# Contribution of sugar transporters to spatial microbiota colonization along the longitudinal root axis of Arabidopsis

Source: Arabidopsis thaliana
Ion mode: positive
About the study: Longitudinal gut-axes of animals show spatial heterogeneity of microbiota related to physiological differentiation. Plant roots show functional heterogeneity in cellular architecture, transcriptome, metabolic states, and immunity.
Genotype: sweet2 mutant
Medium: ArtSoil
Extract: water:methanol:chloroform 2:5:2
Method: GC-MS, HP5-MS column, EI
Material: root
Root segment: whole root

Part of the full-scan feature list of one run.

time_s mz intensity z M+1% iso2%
428 100.0 2.4e5 1 11 17
428 160.0 2.3e5 1 16 26
428 86.0 2.2e5 1 14 16
428 72.1 2.0e5 - - -
428 89.0 1.7e5 1 9 6
428 131.0 1.6e5 - - -
428 103.0 1.4e5 1 13 14
428 205.1 1.2e5 1 20 10
428 190.1 1.1e5 1 19 9
428 174.0 7.8e4 1 21 14
428 117.0 6.2e4 - - -
428 132.0 5.8e4 - - -
428 119.0 5.2e4 1 16 9
428 163.0 4.6e4 1 21 8
428 70.0 4.5e4 - - -
428 66.0 3.1e4 - - -
428 115.0 2.9e4 - - -
428 118.0 2.3e4 - - -
429 355.1 3.7e4 1 35 22
429 267.0 3.2e4 1 26 15
429 155.0 5.1e4 1 16 11
436 86.1 6.2e4 1 9 -
448 180.1 1.4e5 1 16 5
448 165.0 4.6e4 1 14 7
450 70.1 2.4e4 - - -
451 281.0 1.5e5 1 30 18
451 369.1 5.7e4 1 37 26
451 86.1 4.1e4 1 12 -
454 241.0 1.1e5 1 17 9
460 132.1 2.6e5 1 12 -
460 73.1 2.0e5 1 10 -
460 89.0 3.6e4 1 11 -
460 102.1 2.7e4 - - -
461 211.0 2.4e4 1 17 12
464 71.1 6.5e4 - - -
464 85.1 4.3e4 - - -
475 73.1 2.0e5 1 10 -
475 184.0 1.1e5 1 11 5
475 134.0 8.1e4 1 12 21
475 110.0 6.9e4 1 4 -
475 228.1 2.3e5 1 14 5
478 281.0 4.4e4 1 26 19
479 144.1 2.5e5 1 14 6
479 218.1 5.1e4 1 24 10
490 281.0 1.0e5 1 28 18
490 369.1 3.2e4 1 37 25
491 171.1 1.0e5 1 17 14
491 189.1 8.1e4 1 18 9
491 99.0 2.2e4 - - -
496 180.1 5.4e4 1 17 5
496 106.1 2.8e4 - - -
496 73.1 1.1e5 1 10 -
496 117.1 4.8e4 1 15 9
496 116.0 2.2e4 - - -
497 131.1 6.8e4 1 12 10
499 179.0 9.4e4 - - -
499 105.0 5.0e4 - - -
499 135.0 4.5e4 1 16 6
500 110.0 2.1e4 1 5 -
505 175.1 1.9e5 1 14 1
505 190.1 3.3e4 1 19 -
508 201.1 2.9e4 1 18 6
510 131.1 3.0e4 - - -
511 84.1 5.1e4 1 8 -
514 73.1 2.1e5 1 10 -
514 131.0 2.5e4 - - -
514 174.1 9.3e5 1 19 8
514 100.0 1.1e5 1 13 8
514 86.0 8.9e4 1 11 6
514 133.0 3.5e4 - - -
514 262.1 2.9e4 1 27 14
514 130.0 2.9e4 - - -
517 158.1 1.0e5 1 13 4
519 205.1 2.4e5 1 21 -
519 117.0 9.7e4 1 15 -
519 103.0 8.6e4 - - -
519 77.0 5.8e4 - - -
519 218.1 4.8e4 1 26 11
519 204.1 2.2e4 - - -
519 299.1 8.4e6 - - -
519 147.1 5.6e5 1 16 10
519 300.1 3.6e6 - - -
519 314.1 2.8e6 1 26 14
519 301.1 2.0e6 1 18 5
519 73.1 2.0e6 1 9 7
519 283.0 8.6e5 1 24 15
519 207.0 7.0e5 1 21 17
519 133.0 5.4e5 1 16 -
519 193.0 4.9e5 1 19 22
519 191.0 4.1e5 1 20 -
519 211.0 3.5e5 1 16 9
519 225.0 3.3e5 1 17 -
519 135.0 2.0e5 1 12 -
519 131.0 1.5e5 - - -
519 189.0 1.2e5 1 23 -
519 227.0 1.1e5 1 14 8
519 269.0 1.0e5 1 21 13
519 151.0 1.0e5 1 12 12
519 221.1 9.4e4 1 25 19
519 115.0 7.7e4 - - -
